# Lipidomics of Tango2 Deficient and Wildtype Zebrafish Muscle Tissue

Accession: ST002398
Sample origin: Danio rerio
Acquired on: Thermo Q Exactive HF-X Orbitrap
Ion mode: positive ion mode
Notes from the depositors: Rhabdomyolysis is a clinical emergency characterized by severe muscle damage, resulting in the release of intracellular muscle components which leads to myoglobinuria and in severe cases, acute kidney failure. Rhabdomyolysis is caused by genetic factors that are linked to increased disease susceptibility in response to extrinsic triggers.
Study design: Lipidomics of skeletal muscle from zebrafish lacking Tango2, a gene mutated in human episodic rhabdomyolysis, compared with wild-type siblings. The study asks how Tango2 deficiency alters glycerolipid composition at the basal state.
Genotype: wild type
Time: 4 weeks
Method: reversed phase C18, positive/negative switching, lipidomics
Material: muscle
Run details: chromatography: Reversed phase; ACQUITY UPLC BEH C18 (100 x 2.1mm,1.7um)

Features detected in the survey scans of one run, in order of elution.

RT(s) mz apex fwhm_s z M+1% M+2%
444 675.676 4.7e8 10 1 50 12
444 360.324 6.8e7 8 1 24 -
446 321.315 1.6e8 11 1 24 3
449 976.442 8.7e7 15 1 69 29
451 1288.507 1.0e8 15 1 89 41
458 826.539 4.7e8 10 1 54 15
469 802.538 1.8e9 9 1 51 14
469 824.520 6.9e7 9 1 51 -
477 752.522 1.9e8 12 1 45 12
477 800.520 1.2e8 10 1 48 -
479 778.538 3.2e9 10 1 49 13
479 1556.070 1.1e8 7 1 91 47
480 852.554 1.8e9 10 1 56 16
480 1630.086 9.0e7 7 1 98 51
484 681.427 9.1e7 7 1 44 12
487 568.457 1.5e8 8 1 36 7
487 695.503 6.9e7 22 1 52 -
488 880.512 1.3e8 20 1 57 19
493 828.554 5.8e9 9 1 53 16
493 1656.102 2.5e8 7 1 102 58
493 850.535 1.2e8 11 1 60 -
495 804.554 6.8e8 8 1 49 13
495 810.507 2.3e8 9 1 53 15
495 669.488 9.3e7 9 1 49 14
496 752.522 2.1e8 9 1 47 -
496 808.548 6.6e7 8 1 45 19
498 1230.537 6.9e7 11 1 89 41
499 762.543 9.7e7 9 1 52 12
503 878.570 6.4e9 8 1 57 18
503 1756.134 2.3e8 7 1 116 66
505 728.522 2.7e8 11 1 45 12
505 900.552 1.2e8 11 1 54 16
505 740.522 6.8e7 21 1 46 15
507 786.507 3.3e8 9 1 50 13
507 645.488 1.5e8 9 1 48 13
509 854.570 1.4e9 8 1 56 16
509 816.554 1.1e8 17 1 54 -
510 858.564 2.4e8 8 1 56 18
511 754.538 1.1e9 12 1 49 13
511 1608.102 1.0e8 8 1 93 56
511 826.536 8.6e7 8 1 52 -
511 1558.087 7.5e7 8 1 93 -
513 804.554 3.4e9 9 1 50 14
513 830.569 4.7e8 8 1 53 16
514 647.422 1.5e8 7 1 50 10
515 790.537 9.0e7 8 1 47 -
517 695.503 8.3e8 9 1 52 14
518 836.523 2.3e9 8 1 55 16
518 1672.039 3.2e8 7 1 107 61
518 762.543 7.2e7 8 1 47 -
519 778.538 7.0e8 9 1 48 -
519 1616.069 9.3e7 7 1 113 60
520 854.569 9.9e8 9 1 55 -
520 1558.086 7.3e7 7 1 89 -
522 780.554 5.2e9 9 1 49 13
522 1560.101 3.2e8 7 1 90 49
522 1634.117 7.4e7 8 1 101 -
523 880.585 6.6e8 8 1 59 18
523 812.522 1.9e8 9 1 52 -
523 1584.102 1.7e8 8 1 96 52
523 671.503 7.6e7 9 1 52 16
524 788.559 7.0e8 8 1 50 13
526 872.580 2.0e8 8 1 57 17
526 762.507 1.2e8 8 1 50 18
527 766.538 3.1e8 8 1 47 -
531 852.552 8.2e7 10 1 58 -
531 678.507 6.6e7 8 1 42 11
531 738.543 6.5e7 13 1 44 -
534 830.570 6.4e9 9 1 54 15
534 1660.133 3.5e8 7 1 109 59
535 1584.102 3.0e8 8 1 101 59
535 675.544 2.3e8 9 1 40 10
535 812.523 1.3e8 9 1 52 -
535 1610.118 1.3e8 10 1 100 58
535 1636.132 1.1e8 9 1 102 51
535 848.580 8.5e7 9 1 57 19
536 754.538 2.0e9 9 1 47 12
536 1534.087 8.4e7 8 1 96 54
536 1560.101 7.9e7 9 1 93 48
536 1508.068 7.3e7 8 1 109 56
537 742.538 2.9e8 25 1 47 12
537 838.538 2.6e8 8 1 55 17
537 697.519 1.0e8 8 1 56 13
539 860.580 1.7e8 8 1 56 17
539 704.522 1.2e8 13 1 40 10
539 810.564 9.0e7 6 1 49 23
540 768.554 5.7e8 16 1 49 13
540 906.601 5.7e8 8 1 58 19
541 820.585 4.0e8 8 1 50 15
541 740.559 8.0e7 9 1 51 -
543 880.586 1.9e9 8 1 58 19
547 856.586 1.6e9 9 1 56 17
547 730.538 7.0e8 9 1 46 12
547 836.580 1.5e8 8 1 49 16
548 647.504 3.1e8 8 1 50 -
549 792.553 1.6e9 8 1 50 17
549 788.523 6.3e8 8 1 50 15
549 776.559 1.4e8 8 1 50 -
551 818.570 8.3e8 9 1 52 -
551 832.585 6.4e8 9 1 53 16
552 824.580 7.8e7 8 1 58 19
553 790.574 7.4e8 12 1 50 -
553 874.596 5.6e8 8 1 55 17
553 864.554 1.2e8 8 1 55 14
554 764.559 4.2e8 9 1 48 16
554 1536.102 1.8e8 14 1 95 -
554 1598.121 8.2e7 10 1 86 57
556 780.554 7.0e9 8 1 49 -
556 1560.102 7.3e8 7 1 96 58
556 1570.124 1.4e8 8 1 97 56
556 1544.108 9.0e7 8 1 91 60
557 1586.118 5.0e8 7 1 101 57
557 838.538 2.6e8 8 1 52 19
557 697.519 8.2e7 8 1 47 -
558 806.570 3.4e9 10 1 52 15
558 1612.133 1.2e8 12 1 104 -
560 886.596 3.9e8 6 1 55 17
560 814.538 1.6e8 8 1 58 15
560 882.601 1.6e8 10 1 61 18
561 692.522 6.7e7 8 1 40 12
562 850.596 2.8e8 8 1 54 16
565 756.554 7.2e9 9 1 47 12
565 1538.117 1.0e9 9 1 91 49
565 1512.102 8.0e8 8 1 98 45
566 721.586 1.1e8 9 1 46 11
567 782.570 6.2e9 11 1 50 14
567 1564.131 4.8e8 11 1 87 43
568 908.616 1.8e8 8 1 61 17
568 740.559 1.2e8 8 1 44 10
568 718.538 1.2e8 11 1 47 11
568 858.601 1.2e8 10 1 60 17
570 738.507 1.9e8 6 1 45 -
570 764.523 1.9e8 8 1 49 13
570 1590.142 1.6e8 17 1 47 -
570 597.488 1.1e8 6 1 43 -
571 778.575 1.3e8 8 1 56 -
571 623.504 1.1e8 9 1 47 -
571 625.519 1.0e8 6 1 36 11
572 900.612 1.2e9 6 1 56 18
572 794.570 6.2e8 8 1 50 15
572 822.601 1.6e8 8 1 53 14
573 1706.176 1.3e8 6 1 109 64
573 1600.138 1.2e8 14 1 91 -
576 806.570 1.0e10 11 1 52 16
577 1612.134 1.9e9 7 1 101 63
577 1596.139 5.7e8 7 1 102 58
579 1638.149 1.3e9 7 1 105 60
579 790.575 1.2e9 11 1 50 -
579 1589.137 2.7e8 16 - - -
579 1622.155 1.9e8 7 1 99 57
579 1550.119 8.9e7 17 1 102 -
580 832.586 4.3e9 12 1 54 16
580 1664.165 2.7e8 7 1 110 60
581 1576.135 2.1e8 7 1 104 62
582 1602.148 1.8e8 7 1 82 43
582 812.580 9.9e7 7 1 53 14
582 742.575 7.5e7 9 1 48 -
582 866.570 6.6e7 7 1 63 17
583 770.570 1.6e9 9 1 49 13
583 778.575 1.7e8 6 1 52 -
583 804.591 8.4e7 7 1 48 -
585 858.602 1.5e9 6 1 55 17
585 794.570 9.9e8 6 1 50 19
585 838.596 3.4e8 6 1 51 15
585 780.553 1.1e8 10 1 50 -
586 718.538 2.6e8 6 1 42 12
586 570.548 2.0e8 6 1 42 7
587 744.554 2.5e8 12 1 46 12
588 706.539 1.8e9 6 1 42 10
588 766.575 7.0e8 7 1 48 13
588 876.612 2.4e8 6 1 54 17
588 1412.070 6.9e7 6 1 94 40
590 764.523 1.3e9 7 1 47 14
590 790.539 7.7e8 9 1 51 15
590 623.504 6.8e8 7 1 49 11
590 649.520 4.1e8 9 1 48 23
590 1554.053 1.8e8 6 1 94 55
590 1528.037 1.7e8 6 1 102 52
590 902.627 7.8e7 6 1 62 17
590 826.596 7.7e7 12 1 47 13
591 1438.086 8.6e7 6 1 88 42
591 1488.102 8.5e7 6 1 91 -
592 782.570 2.8e9 7 1 48 -
592 732.554 2.4e9 11 1 45 11
592 1514.118 2.3e8 7 1 99 -
592 1565.137 1.1e8 14 - - -
593 820.586 2.7e9 9 1 53 16
593 808.586 2.0e9 10 1 50 15
593 1540.134 2.1e8 9 1 98 -
593 835.602 2.0e8 22 1 30 -
593 1552.134 2.0e8 9 1 96 47
593 1590.150 1.5e8 7 1 98 -
593 1602.150 1.5e8 7 1 103 -
593 1464.101 1.2e8 10 1 89 42
593 1628.165 1.1e8 6 1 101 55
593 1616.164 7.4e7 7 1 98 -
595 1485.140 8.3e7 6 1 95 47
595 1511.157 7.7e7 6 1 90 43
595 1640.166 7.4e7 6 1 104 79
596 703.575 1.7e9 9 1 44 11
596 1435.124 1.3e8 6 1 91 45
596 1523.161 8.9e7 6 1 123 69
596 716.559 8.1e7 9 1 45 9
596 722.512 6.5e7 6 1 39 13
597 738.647 4.2e8 6 1 44 11
597 742.575 1.5e8 6 1 45 -
597 1461.140 9.7e7 7 1 95 44
597 816.554 8.5e7 6 1 54 18
598 852.612 6.7e8 6 1 55 16
598 790.576 1.9e8 6 1 55 -
600 1490.118 2.9e8 8 1 92 44
600 1610.177 8.2e7 5 1 103 54
601 846.601 1.1e8 8 - - -
602 758.570 9.6e9 9 1 47 12
602 1516.134 1.6e9 8 1 96 48
602 1578.152 2.9e8 8 1 97 53
603 1542.149 1.2e9 8 1 94 49
603 1604.168 1.2e8 12 1 96 54
605 784.586 5.2e9 9 1 49 13
605 1568.164 3.7e8 7 1 89 45
605 627.535 1.5e8 6 1 46 11
606 1550.155 1.8e8 6 1 100 58
606 1478.118 7.6e7 6 1 96 41
607 1576.171 2.1e8 6 1 105 -
607 766.538 1.8e8 7 1 49 15
607 1566.149 1.5e8 11 1 95 -
607 740.523 1.5e8 6 1 47 -
607 625.519 1.1e8 7 1 43 -
607 599.504 9.0e7 6 1 45 -
608 792.591 2.6e9 7 1 51 14
608 818.606 3.9e8 7 1 53 -
608 902.627 2.6e8 7 1 55 17
608 1600.171 1.7e8 7 1 97 75
608 860.617 1.2e8 7 1 49 17
608 1584.178 7.1e7 6 1 100 53
610 796.585 3.7e8 7 1 54 -
610 577.519 8.0e7 7 1 45 7
611 808.586 5.4e9 9 1 51 25
611 1616.165 2.9e8 6 1 99 94
611 836.544 1.0e8 20 1 55 15
611 878.627 7.5e7 7 1 50 19
612 834.601 1.7e9 9 1 54 -
612 1592.165 2.4e8 11 1 105 63
612 717.591 1.7e8 7 1 43 11
612 1642.181 1.5e8 6 1 102 70
612 846.601 1.1e8 7 1 58 -
613 741.591 3.5e8 7 1 46 11
613 1528.137 7.1e7 11 1 104 -
614 748.528 4.6e8 7 1 49 -
614 1555.155 8.9e7 12 - - -
616 720.554 1.2e9 7 1 45 11
616 778.539 3.0e8 7 1 49 -
616 705.591 2.5e8 7 1 44 11
616 774.544 2.5e8 9 1 53 -
616 637.520 1.6e8 7 1 45 11
616 1504.134 1.5e8 7 1 90 44
617 753.614 7.3e8 7 1 45 11
617 1530.149 2.0e8 9 1 92 45
617 513.538 1.9e8 6 1 34 6
617 742.539 1.1e8 9 1 48 -
617 271.313 1.0e8 7 1 23 -
617 716.524 8.2e7 7 1 45 9
617 1466.121 7.1e7 6 1 91 39
618 1556.167 1.6e8 7 1 87 45
618 1492.136 1.3e8 7 1 92 44
618 601.520 7.9e7 9 1 43 -
619 772.586 2.6e9 9 1 48 13
619 746.570 2.5e9 9 1 46 12
619 1518.151 1.8e8 6 1 91 41
619 1545.171 7.9e7 6 1 44 16
622 766.539 7.0e8 9 1 51 17
622 625.520 4.1e8 6 1 43 13
622 814.596 2.1e8 6 1 50 15
622 717.591 1.7e8 6 - - -
622 692.559 1.2e8 5 1 42 10
622 1532.068 7.9e7 5 1 94 55
623 768.590 5.3e8 6 1 48 12
623 806.607 5.2e8 6 1 52 -
623 794.606 3.9e8 6 1 47 -
623 840.612 2.8e8 7 1 56 17
623 718.573 1.5e8 9 1 50 -
623 750.544 1.1e8 6 1 46 12
624 860.617 8.8e8 7 1 56 -
625 1581.170 1.1e8 9 1 67 40
625 1694.213 8.1e7 6 1 115 63
625 1618.182 7.1e7 9 1 106 61
627 834.602 9.7e9 7 1 53 17
627 1668.197 7.3e8 6 1 106 62
627 1606.182 2.8e8 7 1 99 56
628 1644.196 1.1e8 6 1 98 64
628 1656.197 7.7e7 6 1 101 58
628 818.607 7.4e7 9 1 53 -
629 822.601 5.5e8 14 1 52 -
629 1568.166 9.1e7 6 1 100 -
629 1594.179 6.6e7 10 1 80 -
630 798.601 3.2e8 16 1 52 15
630 762.544 2.1e8 7 1 50 12
630 742.539 1.7e8 7 1 41 11
630 570.547 1.2e8 6 1 40 8
630 601.519 1.2e8 7 1 44 10
630 711.567 1.1e8 7 1 42 11
630 724.528 8.1e7 6 1 46 11
632 862.632 6.1e8 6 1 56 17
632 806.606 4.8e8 6 1 52 8
632 754.539 8.5e7 6 1 47 -
633 744.590 3.0e8 7 1 50 -
633 770.606 1.1e8 7 1 46 -
633 792.591 1.1e8 6 1 54 -
634 663.454 2.3e9 5 1 46 11
634 828.612 9.1e8 6 1 53 15
634 607.391 5.4e8 5 1 44 10
634 551.329 2.6e8 5 1 37 7
634 1342.928 2.5e8 5 1 96 46
634 495.266 2.1e8 5 1 32 6
634 824.610 9.4e7 14 1 32 -
634 1325.902 8.6e7 5 1 91 47
634 439.203 7.9e7 5 1 28 -
634 848.616 7.3e7 9 1 57 -
635 854.627 1.1e9 6 1 54 16
637 1588.195 9.8e7 6 1 109 49
637 1614.209 8.7e7 5 1 103 49
637 818.570 7.4e7 8 1 51 -
638 792.554 1.5e9 8 1 50 15
638 651.535 7.7e8 8 1 50 11
639 734.570 4.2e9 8 1 45 12
639 1468.133 3.8e8 6 1 95 45
639 1584.100 2.3e8 6 1 108 57
639 1526.115 1.2e8 8 1 98 50
640 1494.149 1.5e9 8 1 93 45
640 1552.133 2.5e8 8 1 106 45
642 810.601 4.4e8 10 1 51 -
642 1570.181 1.5e8 8 1 86 -
643 760.585 1.1e10 11 1 48 13
643 1520.165 2.6e9 9 1 93 44
644 1546.180 8.2e8 10 1 92 46
644 718.575 1.1e8 8 1 43 10
644 1504.171 9.2e7 6 1 89 54
645 744.591 2.7e8 6 1 48 10
645 520.509 9.8e7 6 1 37 8
647 550.629 1.0e8 6 1 45 9
648 812.617 1.2e9 6 1 51 15
648 750.544 1.7e8 6 1 55 -
648 731.607 1.6e8 6 1 32 -
648 780.554 8.9e7 6 1 52 -
648 770.606 7.7e7 6 1 50 -
648 645.545 6.7e7 6 1 40 9
649 848.617 2.8e8 6 1 54 20
649 834.601 1.6e8 19 1 50 -
649 1598.213 1.2e8 7 1 91 51
649 808.584 8.9e7 9 1 47 -
649 776.560 8.6e7 7 1 51 -
650 786.601 7.6e9 9 1 49 14
650 1572.197 5.4e8 7 1 98 52
650 617.514 7.3e7 8 1 49 9
653 1534.182 1.6e8 11 1 88 37
653 794.569 1.1e8 8 1 51 -
653 653.551 7.7e7 9 1 51 -
654 748.586 2.0e9 8 1 46 12
654 820.622 1.2e9 6 1 53 15
654 768.555 7.1e8 8 1 49 15
654 627.535 4.5e8 6 1 44 11
654 718.539 2.1e8 8 1 45 11
654 1560.198 1.3e8 8 1 99 47
654 1536.101 8.4e7 5 1 103 63
654 1486.087 7.2e7 5 1 91 51
655 862.633 2.3e8 9 1 53 -
655 1522.181 2.1e8 5 1 86 46
655 577.520 1.9e8 8 1 43 8
655 808.623 7.8e7 14 - - -
655 1594.218 7.2e7 6 1 114 64
657 1549.200 2.6e8 5 1 52 18
657 809.657 1.4e8 6 1 53 17
657 796.622 1.3e8 7 1 48 12
658 1610.213 1.3e8 5 1 88 61
659 836.617 1.8e9 6 1 53 21
659 990.696 7.6e8 5 1 65 24
660 812.617 9.2e8 7 1 50 -
660 1552.107 1.0e8 5 1 96 61
660 745.623 6.7e7 5 1 38 -
662 776.559 1.1e9 6 1 52 -
662 806.570 1.2e8 8 1 52 -
662 635.540 1.1e8 6 1 45 -
662 1520.104 8.1e7 5 - - -
663 744.554 3.5e8 7 1 46 13
663 603.535 2.7e8 7 1 44 11
663 824.616 8.6e7 6 1 47 -
664 774.601 5.1e9 15 1 49 13
664 1548.198 2.8e8 5 - - -
664 744.591 2.0e8 7 1 43 -
664 1522.185 1.7e8 6 - - -
668 778.575 3.1e8 8 1 55 12
668 888.648 2.8e8 6 1 55 27
668 637.556 1.1e8 6 1 51 11
669 720.591 5.4e8 6 1 46 12
669 796.622 2.9e8 6 1 50 13
669 822.638 1.4e8 6 1 53 11
669 745.624 8.9e7 7 - - -
670 746.607 1.9e9 8 1 48 11
670 794.570 1.4e9 6 1 51 19
670 653.551 7.6e8 8 1 47 12
